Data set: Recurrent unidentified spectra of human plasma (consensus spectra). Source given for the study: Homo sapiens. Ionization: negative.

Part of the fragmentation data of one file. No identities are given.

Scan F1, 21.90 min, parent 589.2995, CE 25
mz,intensity
112.986,1
113.025,1
245.049,1
303.233,7
304.236,2
305.248,1
376.239,1
414.232,1
414.265,1
420.228,1
589.298,100

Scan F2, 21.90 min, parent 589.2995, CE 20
mz,intensity
112.985,1
248.960,1
303.233,3
304.236,1
528.308,2
529.310,1
545.313,1
589.298,100

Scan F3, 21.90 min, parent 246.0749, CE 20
mz,intensity
96.960,11
116.928,1
130.993,1
180.989,1
200.881,1
246.075,100

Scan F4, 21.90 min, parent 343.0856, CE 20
mz,intensity
79.957,1
229.018,2
343.085,100

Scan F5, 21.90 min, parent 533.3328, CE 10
mz,intensity
532.260,1
532.313,1
533.297,2
533.333,100

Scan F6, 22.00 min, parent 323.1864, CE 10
mz,intensity
255.121,2
323.186,100

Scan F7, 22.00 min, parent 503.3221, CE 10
mz,intensity
503.230,1
503.322,100

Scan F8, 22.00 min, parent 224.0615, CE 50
mz,intensity
79.957,8
96.960,100
98.956,2
143.050,31
144.053,8

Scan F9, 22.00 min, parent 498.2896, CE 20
mz,intensity
113.025,1
301.217,1
498.289,100

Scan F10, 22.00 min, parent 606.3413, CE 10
mz,intensity
545.307,3
546.319,98
547.322,18
606.340,100

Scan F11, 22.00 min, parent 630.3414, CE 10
mz,intensity
277.144,3
351.218,4
568.305,3
569.307,40
570.319,95
571.321,16
630.339,100

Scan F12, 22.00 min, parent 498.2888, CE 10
mz,intensity
497.273,2
497.310,1
498.288,100

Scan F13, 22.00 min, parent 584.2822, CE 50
mz,intensity
74.024,100
78.959,4
85.029,4
96.960,8
112.985,5
245.048,3
299.259,19
386.306,9
448.307,86
449.310,19
452.278,15
453.280,3
470.287,3
503.338,5

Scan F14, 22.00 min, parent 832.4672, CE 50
mz,intensity
78.961,9
96.961,100
168.044,3
255.234,4
279.234,3
281.250,9
283.265,5
383.154,52
384.157,6

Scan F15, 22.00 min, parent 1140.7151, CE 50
mz,intensity
79.958,3
96.961,100
383.154,19
384.157,3

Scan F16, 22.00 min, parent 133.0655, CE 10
mz,intensity
132.058,5
132.868,1
133.065,100

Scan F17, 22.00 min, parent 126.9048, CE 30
mz,intensity
125.873,1
126.905,100

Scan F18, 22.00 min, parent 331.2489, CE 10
mz,intensity
194.924,1
263.009,1
331.248,100

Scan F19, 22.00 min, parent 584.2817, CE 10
mz,intensity
112.984,5
448.306,5
516.294,39
517.297,7
524.334,5
584.281,100

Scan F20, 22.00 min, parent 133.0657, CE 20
mz,intensity
131.050,1
133.066,100

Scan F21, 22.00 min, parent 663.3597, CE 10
mz,intensity
102.956,18
293.139,6
311.168,8
315.195,3
329.233,57
333.207,48
334.211,3
663.359,100

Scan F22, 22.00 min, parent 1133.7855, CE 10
mz,intensity
376.225,100
377.229,10

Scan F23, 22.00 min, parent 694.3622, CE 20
mz,intensity
245.049,100
246.053,7

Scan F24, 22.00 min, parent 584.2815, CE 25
mz,intensity
112.984,17
299.258,16
300.262,2
448.306,52
449.310,11
470.288,24
471.292,4
516.294,100
517.297,24
524.335,9

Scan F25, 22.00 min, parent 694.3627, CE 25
mz,intensity
245.049,100
246.053,7

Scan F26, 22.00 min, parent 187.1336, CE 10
mz,intensity
141.128,5
187.133,100

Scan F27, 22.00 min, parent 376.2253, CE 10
mz,intensity
78.959,1
376.225,100

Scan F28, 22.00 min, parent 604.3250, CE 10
mz,intensity
544.303,100
545.307,19
604.324,82

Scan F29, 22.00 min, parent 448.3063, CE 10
mz,intensity
448.306,100

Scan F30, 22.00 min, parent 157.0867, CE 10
mz,intensity
89.024,9
157.087,100
